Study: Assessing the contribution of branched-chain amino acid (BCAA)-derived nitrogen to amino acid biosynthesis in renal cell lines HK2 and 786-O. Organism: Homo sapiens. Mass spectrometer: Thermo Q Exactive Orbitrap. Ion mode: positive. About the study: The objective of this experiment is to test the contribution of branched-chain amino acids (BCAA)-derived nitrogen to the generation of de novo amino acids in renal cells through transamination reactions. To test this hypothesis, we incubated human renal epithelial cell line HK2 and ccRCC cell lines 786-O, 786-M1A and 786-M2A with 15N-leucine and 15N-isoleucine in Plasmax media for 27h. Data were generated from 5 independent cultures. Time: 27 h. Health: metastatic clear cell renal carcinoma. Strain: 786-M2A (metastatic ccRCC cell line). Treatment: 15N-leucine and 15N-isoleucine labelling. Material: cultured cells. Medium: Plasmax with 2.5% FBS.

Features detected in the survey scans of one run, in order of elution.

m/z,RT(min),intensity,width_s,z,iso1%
116.090,6.23,5.8e5,19,-,-
116.050,6.23,4.1e5,16,-,-
154.026,6.23,3.4e5,19,-,-
116.096,6.23,2.8e5,24,-,-
207.159,6.23,2.2e5,7,-,-
116.054,6.25,1.0e6,14,-,-
253.115,6.25,6.9e5,20,-,-
116.107,6.25,4.6e5,9,-,-
117.062,6.25,3.3e5,33,-,-
310.151,6.25,1.1e5,24,-,-
80.049,6.25,1.1e5,18,-,-
158.094,6.28,4.6e5,14,-,-
250.050,6.28,3.5e5,11,-,-
537.164,6.28,2.9e5,18,-,-
195.087,6.30,6.3e5,62,-,-
98.060,6.30,2.7e5,20,-,-
161.031,6.30,1.2e5,19,-,-
309.147,6.32,1.1e6,26,-,-
232.130,6.32,5.2e5,14,-,-
350.325,6.32,3.0e5,6,-,-
88.112,6.32,2.7e5,45,-,-
506.347,6.34,1.2e5,9,-,-
328.154,6.36,3.7e5,30,-,-
562.408,6.36,1.1e5,6,-,-
253.969,6.36,1.0e5,20,-,-
98.984,6.38,4.8e5,5,-,-
275.951,6.38,3.0e5,6,-,-
117.054,6.40,3.5e5,18,-,-
282.119,6.40,2.9e5,15,-,-
297.079,6.40,2.9e5,11,-,-
217.993,6.40,2.5e5,20,-,-
239.148,6.40,2.1e5,11,-,-
428.238,6.40,1.3e5,22,-,-
277.948,6.42,2.8e5,10,-,-
232.190,6.42,2.4e5,7,-,-
306.180,6.42,1.2e5,29,-,-
90.091,6.44,4.0e5,13,-,-
98.984,6.46,4.6e5,5,-,-
80.948,6.46,4.1e5,24,-,-
118.122,6.46,2.5e5,14,-,-
177.054,6.46,2.2e5,15,-,-
174.992,6.48,2.0e5,21,-,-
81.045,6.50,3.4e5,19,-,-
108.081,6.50,2.0e5,9,-,-
264.159,6.50,1.8e5,8,-,-
166.097,6.53,2.1e5,30,-,-
125.071,6.53,1.7e5,28,-,-
251.175,6.53,1.0e5,26,-,-
101.115,6.53,8.8e4,18,-,-
111.117,6.55,9.6e5,39,1,8
98.984,6.55,5.1e5,5,-,-
212.085,6.55,2.4e5,26,-,-
123.055,6.55,2.2e5,10,-,-
206.102,6.55,2.1e5,13,-,-
125.107,6.55,1.9e5,10,-,-
392.286,6.55,1.5e5,9,-,-
101.107,6.55,8.8e4,8,-,-
140.010,6.57,4.1e5,23,-,-
276.195,6.57,3.3e5,20,-,-
86.060,6.57,2.4e5,20,-,-
193.133,6.57,1.7e5,20,-,-
128.107,6.57,1.6e5,20,-,-
155.046,6.57,1.5e5,21,-,-
260.221,6.57,1.4e5,19,-,-
212.084,6.59,2.5e5,19,-,-
256.165,6.59,2.0e5,15,-,-
122.096,6.59,2.0e5,41,-,-
313.175,6.59,1.9e5,31,-,-
101.059,6.59,1.6e5,6,-,-
724.011,6.59,1.5e5,18,-,-
170.096,6.59,1.3e5,16,-,-
237.169,6.59,1.3e5,5,-,-
242.157,6.59,1.3e5,6,-,-
128.070,6.59,1.1e5,15,-,-
198.862,6.59,1.1e5,15,-,-
332.185,6.61,3.0e5,34,-,-
116.143,6.61,2.4e5,15,-,-
284.098,6.61,1.8e5,15,-,-
82.945,6.61,1.3e5,7,-,-
314.779,6.61,1.3e5,11,-,-
80.049,6.61,9.8e4,7,-,-
86.096,6.61,9.3e4,6,-,-
316.775,6.61,9.2e4,16,-,-
275.257,6.61,9.1e4,9,-,-
106.086,6.61,8.9e4,15,-,-
215.125,6.61,8.8e4,11,-,-
188.070,6.63,2.1e5,15,-,-
236.112,6.63,1.8e5,21,-,-
114.066,6.63,1.7e5,28,-,-
152.128,6.63,1.5e5,19,-,-
158.081,6.63,1.5e5,19,-,-
200.007,6.63,1.5e5,29,-,-
262.143,6.63,1.3e5,11,-,-
203.052,6.63,1.3e5,8,-,-
198.185,6.63,1.2e5,24,-,-
173.092,6.63,1.1e5,6,-,-
180.101,6.63,1.0e5,6,-,-
257.149,6.63,9.8e4,16,-,-
451.008,6.63,9.7e4,9,-,-
256.820,6.63,9.4e4,18,-,-
160.096,6.63,9.2e4,10,-,-
610.182,6.65,2.1e5,24,-,-
152.056,6.65,1.2e5,14,-,-
146.081,6.65,1.1e5,13,-,-
132.102,6.65,1.1e5,21,-,-
600.466,6.65,1.1e5,20,-,-
220.169,6.65,8.8e4,13,-,-
714.026,6.67,2.8e5,43,-,-
204.086,6.67,1.5e5,26,-,-
280.165,6.67,1.4e5,18,-,-
212.065,6.67,1.0e5,23,-,-
190.049,6.67,9.6e4,21,-,-
228.122,6.67,9.3e4,11,-,-
300.201,6.67,9.3e4,15,-,-
210.170,6.67,9.1e4,24,-,-
250.118,6.67,8.8e4,24,-,-
214.098,6.69,2.7e5,34,-,-
239.148,6.69,1.6e5,29,-,-
215.094,6.69,1.6e5,25,-,-
320.242,6.69,1.6e5,21,-,-
185.128,6.69,1.4e5,24,-,-
308.090,6.69,1.4e5,12,-,-
198.112,6.69,1.1e5,13,-,-
240.170,6.69,9.1e4,18,-,-
114.128,6.71,2.1e5,16,-,-
313.982,6.71,1.5e5,20,-,-
191.127,6.71,1.1e5,13,-,-
150.037,6.71,8.9e4,18,-,-
98.984,6.74,4.3e5,8,-,-
82.052,6.74,1.5e5,33,-,-
350.326,6.74,1.5e5,16,-,-
212.128,6.74,1.4e5,10,-,-
117.091,6.74,1.2e5,11,-,-
221.138,6.74,1.1e5,16,-,-
229.154,6.74,1.1e5,20,-,-
151.032,6.74,9.1e4,6,-,-
111.117,6.76,8.0e5,13,-,-
538.162,6.76,1.2e5,11,-,-
127.140,6.76,9.7e4,14,-,-
396.008,6.76,9.2e4,10,-,-
212.105,6.78,2.2e5,18,-,-
212.086,6.78,1.8e5,11,-,-
220.182,6.78,1.6e5,20,-,-
165.113,6.78,1.2e5,21,-,-
345.002,6.80,1.8e5,28,-,-
498.056,6.80,1.5e5,8,-,-
212.062,6.80,1.3e5,18,-,-
474.552,6.80,1.3e5,9,-,-
341.007,6.80,1.2e5,31,-,-
127.086,6.80,1.0e5,16,-,-
247.166,6.82,9.2e4,33,-,-
102.127,6.84,4.0e5,38,-,-
502.050,6.84,1.2e5,20,-,-
220.177,6.84,9.2e4,16,-,-
290.001,6.84,8.9e4,11,-,-
504.011,6.86,2.3e5,29,-,-
496.420,6.86,1.3e5,34,-,-
472.554,6.86,1.1e5,18,-,-
557.051,6.86,9.9e4,13,-,-
181.037,6.88,3.1e5,25,-,-
79.671,6.88,1.2e5,25,-,-
392.050,6.88,1.2e5,16,-,-
234.040,6.88,1.0e5,14,-,-
449.047,6.88,1.0e5,24,-,-
189.123,6.88,9.7e4,6,-,-
346.999,6.88,9.5e4,16,-,-
659.062,6.88,9.5e4,11,-,-
102.091,6.90,6.6e5,11,-,-
664.056,6.90,3.5e5,29,-,-
164.136,6.90,1.6e5,25,-,-
502.014,6.90,1.6e5,26,-,-
439.381,6.90,1.2e5,9,-,-
416.555,6.90,1.1e5,9,-,-
312.546,6.90,1.0e5,11,-,-
158.981,6.90,1.0e5,18,-,-
179.040,6.92,8.1e5,30,-,-
343.005,6.92,2.3e5,33,-,-
180.086,6.92,1.4e5,18,-,-
654.070,6.92,1.3e5,13,-,-
78.784,6.92,1.0e5,26,-,-
342.043,6.94,1.2e6,33,-,-
285.046,6.94,1.1e6,29,-,-
553.057,6.94,1.0e6,18,-,-
283.049,6.94,7.3e5,29,-,-
79.229,6.94,3.4e5,29,-,-
447.050,6.94,2.9e5,15,-,-
289.040,6.94,2.7e5,26,-,-
445.053,6.94,2.6e5,18,-,-
339.047,6.94,2.5e5,9,-,-
418.552,6.94,1.9e5,15,-,-
708.072,6.94,1.9e5,10,-,-
232.043,6.94,1.5e5,10,-,-
341.044,6.94,1.4e5,16,-,-
78.785,6.94,1.4e5,26,-,-
336.310,6.94,1.2e5,12,-,-
611.183,6.94,1.1e5,11,-,-
230.046,6.94,1.1e5,16,-,-
552.059,6.96,1.1e6,23,-,-
287.043,6.96,8.1e5,29,-,-
344.041,6.96,2.8e5,23,-,-
